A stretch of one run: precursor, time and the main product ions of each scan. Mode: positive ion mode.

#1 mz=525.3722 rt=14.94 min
100.1266 15
118.9699 40
127.0292 14
133.0876 21
134.1072 14
153.0189 15
174.1292 14
184.9023 25
195.1152 14
205.0872 14
227.0265 15
281.0758 17
295.2730 15
296.0713 22
318.2246 18
359.2063 15
360.3376 17
442.3090 16
468.3904 14
494.2635 17
509.3824 21
522.5901 94
522.6504 20
523.2561 16
523.3710 19
523.5951 218
523.7222 15
525.3732 999

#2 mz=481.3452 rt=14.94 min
116.0528 59
135.1123 22
140.1463 21
149.1336 17
152.0643 17
171.0609 19
172.1207 37
185.1775 26
187.0681 30
189.0164 29
190.9229 21
200.9682 18
215.1476 20
228.2329 28
256.2640 25
281.0580 18
304.2054 22
306.2108 20
343.2233 22
401.1669 18
423.3298 23
439.2013 18
441.1237 21
447.3467 24
465.3542 22
465.3989 23
479.3517 41
481.3478 999

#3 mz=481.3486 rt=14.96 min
97.0989 32
109.0657 21
116.0525 52
121.0994 42
129.9848 25
130.0101 23
161.1322 28
170.1179 26
187.0543 65
189.0199 30
198.9515 22
215.0618 22
278.1034 21
282.2760 24
282.8582 21
283.2886 22
304.0164 24
312.0653 27
334.2011 27
341.2486 24
359.2023 31
411.3387 22
465.3507 38
479.3181 22
479.3507 59
479.4079 22
479.4517 27
481.3484 999

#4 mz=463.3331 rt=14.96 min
109.0981 127
119.0816 104
129.9949 117
133.1030 124
134.9974 108
155.1149 131
183.0692 101
183.9937 113
186.0868 115
188.9951 99
195.0292 99
213.0594 108
223.0702 99
235.7886 108
246.9656 122
265.8445 99
269.1125 99
283.0548 228
288.1458 152
307.0193 115
337.2385 769
337.2775 101
338.2429 290
347.2122 108
353.2381 145
377.2542 133
417.3460 99
461.3019 999

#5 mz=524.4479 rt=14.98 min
98.1105 31
104.0374 41
118.9700 52
127.1481 31
129.9876 74
133.0853 255
135.0094 31
143.1102 33
177.1137 89
183.1011 32
184.8934 33
209.0148 31
219.1740 35
225.2573 39
238.2595 31
239.1517 46
241.1825 33
275.9892 33
283.1764 60
283.2638 82
318.2391 65
337.1898 35
437.3148 35
509.4037 40
522.3516 48
522.5940 999
522.6900 83
522.8408 45

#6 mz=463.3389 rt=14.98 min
107.0784 167
121.0995 160
133.0818 188
135.0447 181
158.9645 231
162.9693 164
175.0543 288
177.0808 199
184.9029 181
184.9509 164
230.9231 206
248.9959 156
263.1131 181
274.2202 192
279.2363 171
304.9442 181
320.2563 181
337.2325 302
338.2348 242
349.1171 242
353.6723 192
365.3360 174
420.2041 188
421.2769 178
424.3511 178
446.3401 164
461.2269 185
461.3051 999

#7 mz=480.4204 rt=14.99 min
113.0953 196
116.0524 366
124.0973 207
129.9901 294
131.0865 196
131.1105 211
132.9962 222
133.0877 999
143.9741 196
157.1084 200
172.1100 418
177.1140 388
193.0812 260
202.1631 219
230.9626 241
239.1478 268
251.1248 211
281.3046 192
283.9805 241
295.2088 494
387.0564 211
387.2236 249
437.7812 192
465.3694 305
467.4507 226
478.2939 234
478.3466 403
478.4552 219

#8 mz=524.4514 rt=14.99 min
96.0878 38
111.1201 55
118.9694 51
119.0850 60
129.9872 95
133.0863 207
141.1599 64
177.1048 54
221.0717 46
221.1503 40
225.0901 53
226.2652 36
233.1132 45
252.8803 38
263.0574 38
270.3148 55
283.1726 43
283.2502 53
317.0072 38
318.2037 36
340.2770 37
363.9532 40
386.9743 42
394.8706 51
475.5429 38
522.5994 999
522.6685 70
522.7006 46

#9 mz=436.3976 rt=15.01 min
107.0730 341
107.9597 187
111.1125 187
129.0628 227
129.9822 292
133.0850 999
139.0786 187
158.9639 272
165.0261 215
172.1179 394
172.9497 203
175.1442 219
183.0431 215
184.8877 305
191.1037 219
195.1230 349
195.1438 390
211.1229 256
276.0526 211
298.1289 256
301.0396 207
303.1244 276
327.0846 215
357.1435 256
377.2301 207
378.2144 219
393.3010 191
434.2860 292

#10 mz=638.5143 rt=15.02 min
95.0844 194
97.1007 533
99.1262 55
108.0866 76
109.1013 115
111.1146 196
115.0735 55
117.0884 205
125.1317 243
129.9838 67
133.0867 999
134.0863 74
158.9682 57
177.1144 337
310.9836 53
313.1931 67
331.2114 56
371.2244 57
373.2292 51
380.7378 64
389.2617 66
409.2622 95
433.2719 54
447.3621 55
460.7932 55
489.3133 57
636.4234 67
636.4694 70

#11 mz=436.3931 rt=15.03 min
112.1240 469
119.0883 771
129.9855 638
144.9279 806
146.9799 457
158.0087 854
158.0445 542
171.1477 590
177.0158 506
182.0034 493
184.8950 999
185.0340 457
185.8864 469
186.0208 578
186.1848 530
196.0958 602
197.9638 566
210.1756 614
215.0267 614
232.0880 457
234.9984 530
236.0498 590
288.1852 723
300.7214 783
303.1261 554
379.1850 626
392.2833 746
407.0511 506

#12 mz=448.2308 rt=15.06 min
97.1024 100
106.0650 35
109.1031 41
111.0422 36
133.0991 35
142.0599 41
147.1092 29
156.0692 33
156.0825 42
161.1318 44
165.1602 28
167.9926 999
168.9978 145
169.9908 109
174.0623 29
186.0874 68
198.1011 34
240.1151 37
240.9712 41
253.0261 31
274.1125 28
285.0140 30
303.2421 49
315.1087 28
337.1594 131
337.2289 61
378.2207 30
446.2976 55

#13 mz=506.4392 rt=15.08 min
95.0842 111
97.1003 592
98.1053 68
107.0669 54
109.0993 197
111.1150 159
112.1184 53
116.0549 91
121.0989 58
123.1129 159
133.0861 999
134.0892 139
151.0944 86
172.1196 208
173.1124 58
177.1114 129
185.1379 52
195.1227 129
235.0860 57
239.1477 170
275.0874 57
318.2510 95
395.9475 65
397.9380 54
424.1499 53
437.1849 93
504.3421 61
504.3965 84

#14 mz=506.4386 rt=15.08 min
95.0849 230
97.0993 389
99.1140 63
107.0712 67
109.1032 90
110.1008 81
111.1170 333
116.0557 196
123.1168 131
125.1295 117
133.0857 999
151.0948 69
172.1142 223
173.1092 58
177.1112 147
195.1199 166
210.0990 63
210.1673 62
239.1492 132
247.2277 71
269.1488 61
318.2477 73
319.2371 81
336.2540 66
437.1885 66
480.5556 62
504.3246 152
504.3602 77

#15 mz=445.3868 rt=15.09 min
107.9690 214
111.0402 122
111.1195 129
124.1215 126
133.0881 180
159.9982 243
165.1090 139
167.9904 999
169.0292 219
183.1000 226
184.8957 202
185.1144 297
186.0774 126
195.1154 124
204.1210 126
211.0367 122
233.1988 168
245.2169 156
302.2430 593
311.3103 124
318.2375 141
319.2493 136
422.1981 131
443.1079 163
443.2272 131
443.3328 829
443.3475 873
443.4536 265

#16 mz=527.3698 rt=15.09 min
134.9605 488
135.1268 488
146.0381 447
163.0273 368
164.9142 368
171.1337 471
185.9969 368
203.0597 679
232.1619 368
252.8671 368
264.9348 399
281.0240 399
312.0591 543
320.2490 368
323.1481 432
363.9851 376
369.2214 511
377.3098 368
422.4112 384
423.3484 607
459.2762 432
485.9467 392
511.2192 543
524.8499 376
525.3230 591
525.3778 927
525.4091 999
525.4850 384

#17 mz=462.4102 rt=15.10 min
95.0856 171
97.0999 734
98.1048 62
107.0750 106
109.1042 66
111.1151 376
112.1188 94
123.1122 92
125.1339 74
126.0575 58
129.9854 76
133.0851 999
134.0894 169
137.1328 67
139.1503 75
151.0917 187
177.1069 147
183.9945 62
195.1184 243
196.1195 59
199.0042 62
206.0477 60
330.0453 63
336.2646 70
337.1589 83
351.2190 165
393.1529 66
460.3261 83

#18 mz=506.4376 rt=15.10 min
95.0825 150
97.1012 515
98.1061 81
100.0738 72
109.1006 199
111.1162 354
112.1194 73
116.0517 288
125.1314 298
130.0074 72
133.0839 999
135.0941 149
139.1439 100
151.1034 73
172.1114 97
174.1218 210
177.1154 175
184.8863 101
210.1082 112
211.2105 79
239.1490 298
268.1733 84
280.1726 72
303.0556 74
312.9989 109
423.3492 188
480.5455 119
504.3446 102

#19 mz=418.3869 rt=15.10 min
95.0857 221
97.1012 999
104.0149 196
107.0729 256
107.9684 182
111.1172 343
113.0606 361
119.0829 337
123.1333 221
125.1340 203
128.0483 200
129.0525 200
131.0741 249
133.0837 722
149.1273 186
151.0358 203
151.0954 568
167.9878 175
177.0125 168
184.9130 235
198.1272 175
200.0613 168
226.0528 165
259.9340 172
283.2876 179
293.1297 298
294.1274 224
298.2932 168

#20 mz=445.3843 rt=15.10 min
95.0900 116
97.1011 210
109.0993 330
123.1106 105
124.0213 94
125.1344 176
133.0863 367
133.9629 89
153.1285 98
167.9933 999
175.1359 89
177.0132 94
186.0230 110
203.1531 107
204.0944 100
214.1730 130
233.1850 109
302.2488 208
302.2824 112
331.1058 109
379.3400 112
380.3058 126
400.8771 110
406.2588 224
442.3544 110
443.2261 100
443.3336 534
443.3746 361

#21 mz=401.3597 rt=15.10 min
95.0887 190
97.1037 225
111.1199 199
121.0613 261
129.9887 941
130.0337 230
130.0863 203
133.0854 203
135.0872 256
135.1214 287
137.1327 217
152.9820 296
156.0697 190
170.0079 203
183.0186 234
185.0772 203
196.9728 248
222.1265 203
233.1857 318
259.0641 221
283.2642 999
310.2718 310
311.2971 760
358.2316 248
398.3507 261
399.0433 208
399.3099 879
399.4641 225

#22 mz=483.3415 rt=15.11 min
116.0531 263
133.0956 273
135.0005 338
149.1338 253
172.1244 239
174.1228 273
190.1245 249
198.1796 244
203.0651 278
228.2210 457
256.2580 398
268.9385 239
281.7866 263
286.9330 273
304.0352 244
318.2385 278
332.7874 288
345.2662 278
405.8115 293
423.3507 393
424.3410 293
440.3981 313
465.3986 308
466.4795 253
467.4067 239
481.2651 636
481.3374 492
481.3674 999

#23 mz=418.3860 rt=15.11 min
95.0844 271
97.1014 999
107.0686 154
107.0849 273
111.1193 379
112.1169 106
129.9952 110
133.0879 471
151.0970 587
158.9939 136
180.0306 117
186.0249 139
186.0368 145
210.9261 141
232.0836 110
248.0223 114
252.3107 128
293.1332 202
297.2845 117
333.2290 121
344.1616 108
390.2321 128
391.2205 180
399.2757 141
405.2315 156
405.2591 163
406.2488 121
416.4274 119

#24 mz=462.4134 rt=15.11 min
95.0875 543
97.1005 643
109.1041 237
123.1169 201
125.1402 164
128.0500 178
129.9838 335
133.0825 999
133.1037 189
151.0972 322
165.0909 194
173.0221 141
175.9945 151
177.1163 123
195.1189 324
207.1194 119
217.0619 135
239.9869 144
251.1032 169
281.1579 116
329.1667 116
351.2183 381
397.8718 119
409.2578 146
460.3405 221
460.3837 157
460.4121 137
460.7851 137

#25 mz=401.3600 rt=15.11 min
98.1049 141
129.9868 679
132.0983 202
148.9340 170
149.1350 163
151.0984 192
155.9955 163
156.0714 160
164.1064 224
165.0908 250
176.9790 176
184.9864 157
185.1113 221
213.1651 147
214.0635 157
230.1278 195
234.9649 173
236.1606 234
243.1747 154
246.9161 170
283.2663 999
284.2551 150
287.0840 192
311.1492 179
311.2902 717
336.2507 215
399.3199 874
399.3605 490

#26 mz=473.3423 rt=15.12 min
116.0537 91
117.0568 11
128.1410 10
131.0842 6
172.1155 123
173.1226 27
196.0985 10
254.2888 6
288.0390 5
364.1275 6
471.1058 13
471.3676 31
473.3422 999

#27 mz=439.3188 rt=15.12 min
95.0884 113
117.0988 109
127.0806 151
139.1335 111
164.9940 104
167.0016 123
167.0977 120
172.1131 118
174.0896 163
181.0843 132
184.9763 118
186.2109 102
200.9757 104
202.9919 116
212.0159 151
230.9375 109
233.0699 111
238.1637 111
254.8896 113
286.1942 161
303.1112 125
303.1576 120
304.1163 210
334.2422 137
359.0826 118
379.3464 104
398.8905 104
437.1959 999

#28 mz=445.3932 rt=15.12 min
95.0822 130
109.1125 131
111.1125 90
113.1352 97
119.0821 122
121.0629 83
133.0832 127
142.9433 81
167.9927 999
172.1145 70
179.1403 123
183.0948 105
193.0192 70
204.0729 97
232.0890 81
233.1872 134
243.0751 74
288.2406 82
290.1696 75
302.2399 275
302.2790 99
312.2965 70
337.2344 108
379.3155 180
442.3720 77
443.3316 798
443.4020 78
443.4437 74

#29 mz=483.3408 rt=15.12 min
97.1023 255
109.0960 276
110.0245 271
129.9870 271
140.0676 395
149.0988 260
157.9895 307
227.2194 224
228.2343 515
253.0750 250
255.2318 822
256.2577 380
272.9489 286
282.2572 224
287.0355 260
313.3238 234
317.1866 338
320.2687 281
377.2885 255
423.3550 385
424.3542 260
441.2325 234
442.2110 250
465.3427 442
481.2679 754
481.3492 780
481.3776 999
481.5550 291

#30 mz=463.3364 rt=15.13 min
95.0919 69
97.1011 89
109.1009 70
111.1165 93
119.0847 291
120.0873 70
125.1396 45
133.0855 74
134.0945 47
151.0935 73
172.1234 49
185.0378 39
188.9969 61
255.0946 44
306.2215 45
320.2438 41
337.2297 54
347.2307 44
351.2169 219
352.2101 66
352.2465 42
377.1924 43
407.2117 41
421.2439 44
422.2363 49
461.3136 190
461.3819 55
463.3319 999

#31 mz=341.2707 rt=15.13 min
95.0835 523
97.0978 781
100.0734 390
101.1214 351
107.0843 367
112.0854 406
115.0935 375
127.0744 390
134.0914 359
134.9980 351
147.1204 320
150.1333 320
152.1084 344
168.1551 390
168.9989 351
176.0009 586
186.2212 351
187.1481 624
189.0449 398
201.2014 507
256.2580 593
257.2570 648
258.2894 609
267.2081 328
295.3250 359
317.1958 398
339.2794 999
339.3163 421

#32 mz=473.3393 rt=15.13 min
109.0966 5
116.0514 95
117.0574 9
128.1410 9
172.1138 153
173.1176 28
174.1085 15
181.1924 6
191.0134 6
196.0947 15
210.1042 7
268.0200 6
286.0308 13
301.1391 6
316.2231 10
318.2744 5
347.1082 9
383.1733 5
471.1244 5
471.3120 10
471.3689 21
473.3447 999

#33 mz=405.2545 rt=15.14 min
98.0334 21
119.0841 123
141.0527 23
142.0605 24
143.0637 22
155.0680 21
165.0122 18
168.0920 19
174.1277 23
180.0909 18
182.0428 32
183.1292 19
185.0983 18
195.1021 20
196.1091 287
197.1118 71
210.1234 45
212.1127 27
270.0657 18
284.2628 52
289.2216 21
293.1359 66
310.3177 18
375.1847 18
390.2320 37
390.2490 41
403.3351 21
405.2605 999

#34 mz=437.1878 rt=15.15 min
97.0278 38
115.9778 59
123.0428 48
127.9651 38
132.9850 39
133.9717 39
143.1085 44
149.0204 41
157.1297 38
164.1078 64
179.0612 38
181.0302 54
184.8860 109
189.0527 52
205.0762 78
207.1050 39
211.0403 41
213.1713 52
303.1172 53
303.1693 39
304.1314 41
333.1665 52
355.2172 53
393.3316 59
421.3271 62
422.3122 44
435.2785 40
437.1912 999

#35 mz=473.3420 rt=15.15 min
116.0526 71
128.1430 6
130.1024 6
154.0598 6
167.1062 8
172.1166 115
173.1231 10
174.1233 15
196.0919 11
288.0258 6
315.1617 7
318.2377 9
331.1018 5
453.2371 5
471.1418 16
471.2733 5
471.3527 27
471.4161 15
473.3447 999

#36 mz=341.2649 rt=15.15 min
95.0936 91
97.0633 101
98.0690 175
107.9643 111
113.0956 103
114.0873 130
117.9582 118
125.1064 112
129.0490 85
130.1175 89
134.0961 555
135.0990 299
136.1201 91
164.9914 95
174.1281 130
181.0651 87
199.1853 103
257.2710 114
267.1844 87
267.2108 95
268.2031 149
277.2537 107
296.2850 107
297.3250 114
338.3120 107
339.2825 999
339.3427 130
341.2659 665

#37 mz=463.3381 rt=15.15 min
97.0967 308
107.0705 137
109.0988 145
119.0842 715
120.0872 148
133.0832 552
139.1436 168
148.1380 142
151.0911 134
172.9859 140
215.0922 137
222.1394 231
223.0524 202
223.0917 176
281.0523 174
281.1212 137
307.2255 305
311.1525 137
321.2464 151
335.1693 142
341.1949 140
343.1925 233
351.2112 381
352.2115 344
359.2242 231
406.2643 211
427.3288 174
461.3120 999

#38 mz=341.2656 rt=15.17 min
95.0851 92
95.0972 84
97.0978 232
98.1027 102
109.0987 83
110.1009 90
114.0960 113
134.0973 111
135.0042 119
153.1192 81
167.0278 86
172.0184 83
193.0817 86
199.9628 88
205.1980 92
206.0971 106
208.0886 86
212.8697 99
227.0538 99
256.2668 155
257.2665 189
267.1992 156
323.2288 119
325.2736 88
338.2939 120
339.2811 623
339.3330 113
341.2623 999

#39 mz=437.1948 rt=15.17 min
97.1004 57
104.9899 56
116.0529 103
121.1011 56
125.0977 101
141.0860 53
150.0254 83
163.1391 75
170.0081 50
183.0516 60
201.0771 46
217.1973 58
219.0298 54
226.1378 46
242.9694 52
249.0409 49
275.1214 45
289.1066 50
303.1068 79
330.2735 50
349.2131 50
354.2999 61
367.2393 61
399.2614 57
420.2098 46
420.3235 54
435.2104 58
437.1893 999

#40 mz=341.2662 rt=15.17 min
95.0820 56
97.1090 79
99.0422 68
100.1153 116
102.0890 73
105.0739 68
109.0989 80
119.0838 108
121.1046 74
128.1156 73
134.0972 74
135.0814 92
135.1033 94
135.1331 64
137.1266 64
162.1270 56
185.0057 72
190.0083 69
196.0402 59
227.0555 59
227.1289 64
257.2800 57
259.2070 63
267.1875 78
283.2658 67
338.2838 77
339.2972 289
341.2643 999

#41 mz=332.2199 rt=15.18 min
102.0353 307
117.9573 259
119.0836 999
130.0137 331
134.0987 680
150.0982 295
162.9844 421
165.0191 277
166.1135 253
171.1142 440
174.1304 993
190.9711 385
197.9798 259
208.9873 319
238.1522 361
240.2645 819
241.2905 271
246.1093 283
291.2621 313
301.1668 313
302.1725 361
305.1262 259
306.2472 283
315.1850 656
316.2014 494
317.2081 385
317.2722 277
330.3289 337

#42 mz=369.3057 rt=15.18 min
96.0776 101
97.1048 105
109.1111 140
117.9612 131
119.0867 136
131.0829 101
149.1358 109
170.0442 103
170.1644 157
174.1314 127
182.9141 133
192.1800 103
198.1771 107
218.0034 120
221.0493 98
226.0265 98
232.0877 116
247.1249 90
266.9993 90
282.0604 101
282.2697 116
283.2573 162
288.1576 103
312.7120 90
324.3201 999
325.3344 125
326.3293 136
369.3019 815

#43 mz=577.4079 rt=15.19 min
122.0699 46
133.0819 62
157.0826 69
166.1012 42
177.1254 62
195.0920 45
209.1201 47
226.9705 42
233.1933 98
234.1935 45
260.2062 42
277.2201 116
277.2518 42
280.2221 52
285.1805 46
318.2361 57
319.1174 58
331.1374 50
332.2260 44
336.2469 55
343.1708 45
412.2454 68
439.9200 45
447.3358 60
460.8037 54
575.3792 155
575.4220 194
577.3997 999

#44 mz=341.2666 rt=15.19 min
95.0814 141
98.1100 86
101.0295 84
104.9950 91
106.0456 88
106.9479 86
110.1113 129
111.0802 79
114.0919 113
120.9697 86
122.0929 81
123.1256 81
125.0538 98
130.0088 122
135.0994 122
135.1248 93
148.0891 86
175.1075 95
213.0567 91
220.1738 110
257.2634 105
261.2503 84
296.3120 146
298.3149 108
313.1722 77
339.1287 103
339.2811 236
341.2661 999

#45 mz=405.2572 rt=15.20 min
103.0584 12
112.0487 23
119.0863 61
122.0513 11
126.0607 10
133.0195 13
142.0600 33
149.0313 12
155.0825 13
171.0612 17
180.0784 13
181.1587 11
184.8850 12
195.1015 19
196.1136 87
197.1278 27
204.9694 12
214.1069 15
215.0262 10
229.9539 11
233.0961 11
284.2615 30
293.1393 62
319.0851 12
390.2285 22
391.2258 18
403.3015 12
405.2602 999

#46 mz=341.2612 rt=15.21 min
96.0921 114
97.1005 329
100.0744 124
102.0882 180
105.0817 148
107.0867 119
109.0751 200
109.0991 161
111.0814 106
124.0749 136
125.1312 109
133.0971 188
139.1104 193
151.1381 139
154.1638 106
169.0842 124
172.1798 183
188.9943 203
199.9683 114
219.1757 116
254.1067 131
256.2762 119
257.2869 114
274.2111 119
284.1465 156
296.2923 136
339.2899 230
341.2630 999

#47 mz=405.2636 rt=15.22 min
98.0321 20
112.0510 35
119.0839 10
127.0371 12
130.0000 20
135.0032 14
142.0571 31
155.0640 11
166.0828 13
196.1128 133
197.1112 34
206.9961 13
232.0927 16
284.2658 14
292.1045 12
292.1509 13
293.1364 48
300.7000 11
318.2376 14
332.1961 13
358.2448 12
362.1783 15
386.1022 12
390.2297 13
391.2295 25
403.2433 11
403.2859 29
405.2615 999

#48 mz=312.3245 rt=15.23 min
100.0765 95
101.0834 45
102.0910 131
103.0896 52
111.0846 43
116.1071 125
116.9945 59
122.1058 51
126.9789 77
130.1210 44
132.0913 46
139.1107 60
143.1377 45
144.1679 54
151.1073 72
159.1006 57
165.1218 48
166.1682 60
176.0353 63
176.1133 49
177.0173 47
184.8880 46
214.2063 45
252.2159 46
270.2843 103
270.3205 60
271.2722 52
312.3249 999

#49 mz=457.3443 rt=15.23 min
95.0816 8
118.9702 21
127.1118 12
129.9907 10
159.0858 12
181.0812 12
182.0949 9
199.0515 8
203.9947 9
214.1531 16
215.1538 11
219.9933 9
221.9847 8
227.1956 11
256.2699 8
302.1476 9
313.1161 9
315.1348 12
356.2067 12
389.2708 8
393.2138 10
413.2517 14
414.2636 26
439.3229 9
441.2567 9
448.3032 8
455.3510 47
457.3500 999

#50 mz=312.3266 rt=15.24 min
95.0834 130
97.0644 77
100.0734 128
102.0908 196
107.0521 73
107.9628 72
109.0773 77
110.1087 80
116.1067 163
129.0854 92
130.1284 90
135.0399 105
135.1190 72
142.1221 88
144.1328 98
147.0870 143
149.1010 115
179.1098 72
198.1239 72
200.1942 78
201.2472 73
212.2469 97
231.2121 80
239.1211 78
242.2971 90
270.2756 326
273.0527 110
312.3250 999

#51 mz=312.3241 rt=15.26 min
95.0875 712
97.1072 443
99.1062 408
102.0892 999
105.0827 426
110.0999 339
114.0874 426
116.1025 443
119.0905 634
125.1015 313
130.1169 339
131.1195 304
151.1130 486
157.9711 321
161.0950 452
167.9912 426
169.1215 330
175.9372 339
181.0915 591
183.1595 313
206.0495 321
207.1458 304
214.2453 313
229.2374 304
266.1404 356
270.2885 417
275.2074 547
310.3563 313

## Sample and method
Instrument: compact
Run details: method: LC-MS/MS, Bruker compact; run type: blank
Study: 20200304 WT laeA P.solitum extracts
MassIVE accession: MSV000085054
